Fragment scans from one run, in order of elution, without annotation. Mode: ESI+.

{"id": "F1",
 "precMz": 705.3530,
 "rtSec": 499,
 "mz": [365.135, 366.135, 163.073, 585.436, 586.441, 703.449, 391.206, 105.033, 369.728, 460.173, 221.029, 249.149, 288.139, 405.222, 123.080, 239.079, 283.146, 289.058, 239.122, 297.258, 331.187, 338.103, 394.267, 603.440, 701.794, 93.066, 153.086, 164.073, 229.189, 283.112, 341.296, 345.157, 367.122, 449.337, 467.414, 210.003],
 "intensity": [1.00, 0.26, 0.12, 0.11, 0.11, 0.07, 0.06, 0.06, 0.05, 0.05, 0.05, 0.05, 0.05, 0.05, 0.05, 0.05, 0.05, 0.05, 0.04, 0.04, 0.04, 0.04, 0.04, 0.04, 0.04, 0.04, 0.04, 0.04, 0.04, 0.04, 0.04, 0.04, 0.04, 0.04, 0.04, 0.04]}

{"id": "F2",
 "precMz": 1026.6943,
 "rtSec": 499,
 "mz": [1022.781, 1021.790, 599.426, 365.130, 269.723, 341.186, 217.159, 300.182, 339.305, 548.520, 1021.737, 168.875, 173.152, 452.351, 680.475, 1024.789, 211.084, 397.158, 1023.784, 281.119, 524.383, 342.212, 451.337, 505.356, 193.099, 224.134, 389.246, 449.315, 679.412, 167.082, 171.097, 253.033, 271.145, 397.393, 502.410, 573.381],
 "intensity": [1.00, 0.93, 0.64, 0.62, 0.58, 0.58, 0.56, 0.56, 0.56, 0.56, 0.56, 0.53, 0.53, 0.53, 0.53, 0.53, 0.51, 0.51, 0.51, 0.49, 0.49, 0.47, 0.47, 0.47, 0.44, 0.44, 0.44, 0.44, 0.44, 0.42, 0.42, 0.42, 0.42, 0.42, 0.42, 0.42]}

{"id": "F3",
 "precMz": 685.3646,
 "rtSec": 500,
 "mz": [177.091, 603.440, 341.264, 377.195, 651.473, 107.965, 682.446, 105.031, 599.428, 342.278, 604.451, 665.414, 289.186, 107.087, 600.419, 253.113, 269.247, 399.182, 165.086, 269.165, 345.120, 373.695, 631.428, 281.246, 337.101, 467.285, 617.448, 107.038, 277.140, 306.140, 307.181, 337.254, 481.226, 509.566, 135.075, 232.206],
 "intensity": [1.00, 0.84, 0.57, 0.51, 0.49, 0.47, 0.47, 0.46, 0.46, 0.44, 0.43, 0.40, 0.38, 0.37, 0.37, 0.35, 0.35, 0.35, 0.34, 0.34, 0.34, 0.34, 0.34, 0.32, 0.32, 0.32, 0.32, 0.31, 0.31, 0.31, 0.31, 0.31, 0.31, 0.31, 0.29, 0.29]}

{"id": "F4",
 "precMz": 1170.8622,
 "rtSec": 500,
 "mz": [397.380, 599.425, 594.468, 398.383, 595.471, 600.435, 596.470, 147.114, 399.390, 229.192, 180.084, 161.127, 165.159, 105.067, 215.175, 548.511, 301.281, 151.143, 261.253, 287.269, 243.207, 257.223, 354.426, 601.424, 175.150, 305.844, 148.117, 203.179, 333.159, 91.054, 181.087, 199.138, 367.347, 592.447, 95.085, 111.114],
 "intensity": [1.00, 0.77, 0.54, 0.28, 0.15, 0.15, 0.08, 0.08, 0.08, 0.08, 0.06, 0.06, 0.05, 0.05, 0.05, 0.05, 0.04, 0.04, 0.04, 0.04, 0.04, 0.04, 0.04, 0.04, 0.04, 0.03, 0.03, 0.03, 0.03, 0.03, 0.03, 0.03, 0.03, 0.03, 0.03, 0.03]}

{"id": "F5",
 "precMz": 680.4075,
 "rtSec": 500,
 "mz": [365.135, 177.089, 337.105, 377.194, 341.266, 366.139, 105.031, 338.106, 342.265, 603.445, 111.043, 664.402, 106.036, 109.065, 315.717, 599.488, 101.059, 233.174, 218.001, 663.409, 319.227, 341.168, 649.452, 117.072, 215.136, 288.149, 327.187, 457.359, 542.376, 629.421, 123.036, 177.032, 183.102, 201.118, 463.365, 124.044],
 "intensity": [1.00, 0.42, 0.42, 0.23, 0.18, 0.14, 0.12, 0.11, 0.10, 0.08, 0.08, 0.07, 0.07, 0.07, 0.07, 0.06, 0.06, 0.06, 0.05, 0.05, 0.05, 0.05, 0.05, 0.05, 0.05, 0.05, 0.05, 0.05, 0.05, 0.05, 0.05, 0.05, 0.05, 0.05, 0.05, 0.05]}

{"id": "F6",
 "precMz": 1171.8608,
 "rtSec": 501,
 "mz": [397.380, 599.425, 398.384, 594.466, 600.429, 595.479, 147.116, 596.483, 315.297, 229.191, 287.270, 175.146, 203.178, 135.114, 155.083, 350.206, 399.385, 295.157, 411.336, 515.937, 177.168, 121.098, 235.147, 601.427, 129.065, 180.182, 421.210, 886.145, 149.128, 170.108, 218.186, 244.160, 247.242, 261.265, 361.196, 553.618],
 "intensity": [1.00, 0.92, 0.49, 0.37, 0.23, 0.13, 0.10, 0.10, 0.10, 0.09, 0.09, 0.07, 0.07, 0.07, 0.07, 0.06, 0.06, 0.05, 0.05, 0.05, 0.05, 0.05, 0.05, 0.05, 0.05, 0.05, 0.05, 0.05, 0.04, 0.04, 0.04, 0.04, 0.04, 0.04, 0.04, 0.04]}

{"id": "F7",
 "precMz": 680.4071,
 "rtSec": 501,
 "mz": [365.131, 337.102, 177.087, 366.138, 377.196, 341.263, 663.407, 541.380, 342.273, 178.095, 338.102, 105.032, 378.200, 367.140, 427.234, 677.472, 678.503, 111.045, 505.234, 600.484, 201.112, 129.056, 109.099, 155.114, 542.374, 176.959, 195.136, 106.034, 592.477, 282.989, 335.188, 427.398, 465.384, 518.881, 663.946, 179.105],
 "intensity": [1.00, 0.51, 0.48, 0.35, 0.32, 0.23, 0.19, 0.14, 0.13, 0.13, 0.13, 0.10, 0.10, 0.09, 0.09, 0.09, 0.08, 0.08, 0.08, 0.08, 0.07, 0.07, 0.07, 0.07, 0.07, 0.06, 0.06, 0.06, 0.06, 0.06, 0.06, 0.06, 0.06, 0.06, 0.06, 0.06]}

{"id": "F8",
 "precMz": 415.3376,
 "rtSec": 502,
 "mz": [413.276, 123.083, 185.135, 219.062, 145.098, 413.356, 105.073, 129.056, 210.142, 273.029, 334.682, 245.221, 396.376, 413.304, 381.358, 158.106, 205.194, 396.415],
 "intensity": [1.00, 0.81, 0.81, 0.81, 0.75, 0.75, 0.67, 0.67, 0.64, 0.64, 0.64, 0.61, 0.58, 0.58, 0.56, 0.53, 0.53, 0.36]}

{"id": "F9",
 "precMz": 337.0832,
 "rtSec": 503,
 "mz": [335.181, 203.058, 253.186, 303.317, 240.268, 321.342, 321.308, 335.207, 181.146, 221.224, 279.117, 282.274, 334.911],
 "intensity": [1.00, 0.67, 0.67, 0.61, 0.58, 0.58, 0.56, 0.56, 0.53, 0.53, 0.53, 0.53, 0.53]}

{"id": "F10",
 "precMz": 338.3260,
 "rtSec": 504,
 "mz": [321.314, 303.303, 299.293, 184.168, 111.116, 177.164, 265.251, 95.085, 135.114, 109.099, 205.190, 212.199, 305.306, 247.237, 282.311, 121.104, 195.177, 153.035, 233.086, 93.066, 111.081, 151.093, 153.129, 156.136, 241.227, 115.099, 129.110, 241.153, 295.205, 137.128, 142.119, 163.145, 226.220, 237.229, 112.088, 123.112],
 "intensity": [1.00, 0.53, 0.42, 0.38, 0.37, 0.34, 0.33, 0.32, 0.31, 0.29, 0.29, 0.28, 0.27, 0.24, 0.24, 0.21, 0.20, 0.20, 0.20, 0.19, 0.19, 0.19, 0.19, 0.18, 0.18, 0.17, 0.17, 0.17, 0.17, 0.17, 0.17, 0.17, 0.17, 0.17, 0.16, 0.16]}

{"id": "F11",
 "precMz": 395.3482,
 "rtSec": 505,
 "mz": [393.296, 147.114, 159.115, 145.100, 105.070, 95.084, 235.242, 111.116, 125.130, 133.103, 173.133, 287.270, 289.285, 119.085, 187.143, 315.304, 225.046, 157.101, 135.112, 275.271, 301.291, 215.186, 255.211, 132.084, 241.196, 117.073, 199.148, 249.258, 93.072, 299.268, 138.143, 213.160, 218.242, 327.310, 130.081, 158.960],
 "intensity": [1.00, 0.86, 0.79, 0.71, 0.57, 0.50, 0.48, 0.45, 0.42, 0.41, 0.39, 0.39, 0.39, 0.38, 0.38, 0.38, 0.37, 0.36, 0.35, 0.30, 0.30, 0.28, 0.28, 0.27, 0.27, 0.26, 0.25, 0.25, 0.24, 0.24, 0.23, 0.23, 0.23, 0.23, 0.22, 0.22]}

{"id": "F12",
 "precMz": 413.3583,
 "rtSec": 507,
 "mz": [395.365, 411.361, 159.115, 301.141, 161.132, 396.369, 177.128, 119.083, 145.098, 283.240, 241.191, 213.164, 177.087, 261.257, 151.108, 187.147, 255.213, 131.083, 287.272, 121.100, 302.137, 91.050, 225.154, 137.130, 215.185, 247.246, 309.338, 173.131, 97.102, 139.145, 185.131, 235.237, 117.067, 201.163, 233.226, 249.256],
 "intensity": [1.00, 0.53, 0.48, 0.38, 0.36, 0.33, 0.23, 0.22, 0.22, 0.19, 0.18, 0.17, 0.17, 0.16, 0.15, 0.15, 0.14, 0.14, 0.13, 0.12, 0.12, 0.12, 0.12, 0.11, 0.11, 0.10, 0.09, 0.09, 0.09, 0.09, 0.09, 0.09, 0.08, 0.08, 0.08, 0.08]}

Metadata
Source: Homo sapiens
Instrument: maXis
Preparation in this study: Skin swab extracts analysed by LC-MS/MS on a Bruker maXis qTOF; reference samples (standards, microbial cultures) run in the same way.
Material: skin swab
Study: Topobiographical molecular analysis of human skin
